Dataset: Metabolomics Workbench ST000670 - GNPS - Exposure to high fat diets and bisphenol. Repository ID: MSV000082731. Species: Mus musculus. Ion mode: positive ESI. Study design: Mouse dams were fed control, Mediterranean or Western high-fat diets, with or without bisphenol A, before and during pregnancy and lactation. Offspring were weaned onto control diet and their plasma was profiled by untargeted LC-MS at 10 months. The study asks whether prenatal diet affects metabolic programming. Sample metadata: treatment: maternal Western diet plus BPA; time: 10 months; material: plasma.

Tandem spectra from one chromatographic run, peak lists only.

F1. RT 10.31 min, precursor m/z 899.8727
263.2362 69
339.2893 55
575.5022 97
576.5061 166
599.5002 640
600.5037 908
601.5151 781
602.5183 955
603.5356 175
604.5350 262
625.5176 54
626.5217 127
628.5363 79
864.7516 146
877.7231 55
882.7582 999
896.9080 82

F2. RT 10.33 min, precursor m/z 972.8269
203.1787 48
269.2257 52
287.2360 44
313.2516 56
339.2880 184
625.5185 999
627.5333 311
649.5197 114
651.5339 885
673.5175 179
955.7739 282
968.8633 469
969.6924 63

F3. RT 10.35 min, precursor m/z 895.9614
88.1124 47
551.5012 175
561.4857 854
563.5027 999
573.4842 73
575.5026 745
577.5197 123
587.5026 584
589.5181 215
599.5025 44
601.5175 648
603.5331 61
623.5016 97
808.5779 43
843.7457 120
860.7714 905

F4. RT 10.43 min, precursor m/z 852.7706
266.2595 12
549.4865 21
550.4832 29
550.5224 8
551.4908 97
552.4987 114
553.5003 127
554.5074 33
555.5154 24
575.4973 27
576.5062 50
577.5079 117
578.5123 175
579.5186 159
580.5284 81
581.5275 71
605.5425 8
606.5344 17
607.5413 14
758.5652 22
835.7490 13
846.7324 10
846.7609 26
850.0491 10
852.7829 999

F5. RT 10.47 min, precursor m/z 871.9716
367.3343 219
369.3503 999
577.5073 108
688.6027 204

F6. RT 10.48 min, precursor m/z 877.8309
575.5022 102
576.5059 463
577.5109 957
578.5164 999
579.5254 630
580.5278 459
601.5196 63
602.5222 359
603.5269 787
604.5300 737
605.5410 141
606.5441 115
860.7684 214

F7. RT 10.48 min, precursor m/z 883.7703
601.5192 115
879.7427 999
883.7744 880

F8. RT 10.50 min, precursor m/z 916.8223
611.8790 196
612.8852 999
613.8925 517
614.8941 41
916.8187 95

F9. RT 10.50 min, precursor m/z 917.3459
611.8791 71
612.8847 890
613.8924 488
614.8948 42
917.3448 999

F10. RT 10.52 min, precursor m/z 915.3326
609.8671 28
610.8732 307
611.8799 340
612.8854 191
613.8912 68
915.3359 999

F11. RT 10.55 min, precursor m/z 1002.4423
102.1272 119
625.5179 41
627.5361 124
629.5583 50
653.5502 137
677.5549 42
679.5641 61
681.5807 80
703.5669 90
958.7835 999
958.8779 929
985.8221 180
1002.4459 578

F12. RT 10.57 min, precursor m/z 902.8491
563.5031 97
575.5037 40
577.5178 252
578.5223 530
579.5253 507
589.5171 76
600.5056 72
601.5145 253
602.5223 550
603.5289 999
604.5377 306
605.5414 351
607.5571 42
627.5336 41
628.5377 178
629.5409 241
862.7846 146
867.7711 57
885.7809 339
899.9146 45

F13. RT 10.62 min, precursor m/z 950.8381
88.1111 56
311.2350 43
313.2495 67
339.2870 60
341.3038 63
577.5125 41
603.5331 856
605.5478 761
625.5175 54
627.5325 256
629.5494 109
649.5165 206
651.5321 387
653.5479 78
926.8073 84
931.7722 500
932.8802 79
933.7969 238
934.7828 376
934.8761 999
935.3745 43

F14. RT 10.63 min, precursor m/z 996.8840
88.1118 221
603.5305 77
605.5580 52
606.5389 43
633.5713 33
651.5323 56
656.5735 52
934.8679 38
939.8002 64
939.8311 36
950.8114 487
950.8944 54
956.8493 769
996.8948 999

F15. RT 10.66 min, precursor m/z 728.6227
327.2302 49
383.3675 690
580.5376 44
695.5707 999
728.6321 196

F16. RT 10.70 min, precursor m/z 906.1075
602.5195 45
603.5287 190
604.5363 587
605.5398 999
606.5437 846
607.5537 99
608.5578 60
881.7520 145
888.7979 89

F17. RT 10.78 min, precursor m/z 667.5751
161.1321 42
369.3504 847
370.3540 999

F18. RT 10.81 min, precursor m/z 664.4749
361.3094 117
369.3495 257
373.3120 72
647.5431 58
649.5885 999

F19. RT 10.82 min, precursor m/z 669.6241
369.3516 235
370.3540 791
371.3580 999
372.3611 419
649.5875 55
669.6257 580

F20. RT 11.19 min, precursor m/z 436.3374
88.1124 90
113.1335 41
149.0225 999
167.0321 116
173.0490 53
177.0085 117
195.0157 290
195.0528 121
219.0544 329
237.0630 185
251.0803 51
279.0923 597
279.1587 69
391.2829 411
419.3300 59
436.3412 691

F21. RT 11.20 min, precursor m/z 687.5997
369.3507 46
383.3666 999
682.6482 247
687.6055 275

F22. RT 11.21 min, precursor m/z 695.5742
327.2266 41
383.3673 59
580.5361 322
682.6478 41
687.4627 14
687.6047 125
695.5721 999

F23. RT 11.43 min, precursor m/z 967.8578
575.5035 91
603.5344 58
621.6171 88
622.6206 167
631.5657 24
659.5952 34
661.6104 59
663.6276 132
666.5836 32
687.6266 100
950.8621 49
960.8934 598
967.8656 999

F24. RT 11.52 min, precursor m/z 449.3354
59.0617 999
261.1223 41
449.3398 896

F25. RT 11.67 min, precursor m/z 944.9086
601.5175 93
603.5322 40
617.5860 122
621.6158 61
629.5479 55
643.6000 111
645.6146 385
647.6306 916
671.6312 122
927.8710 204
944.8972 999

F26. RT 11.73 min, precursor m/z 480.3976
88.1123 286
89.1149 92
301.1432 62
413.2645 999
480.3943 170

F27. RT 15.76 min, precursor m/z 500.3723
59.0502 50
88.1120 23
102.1275 30
117.0902 27
175.1312 70
233.1745 54
291.2165 24
309.2246 23
483.2976 33
483.3521 503
483.4387 88
500.3784 999

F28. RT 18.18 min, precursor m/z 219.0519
56.9664 76
71.9525 77
98.9749 999
116.9851 430
134.9958 290
153.0062 100
158.9957 60
159.0307 82
177.0051 164
177.0424 314
195.0163 519
195.0524 311
203.1403 48
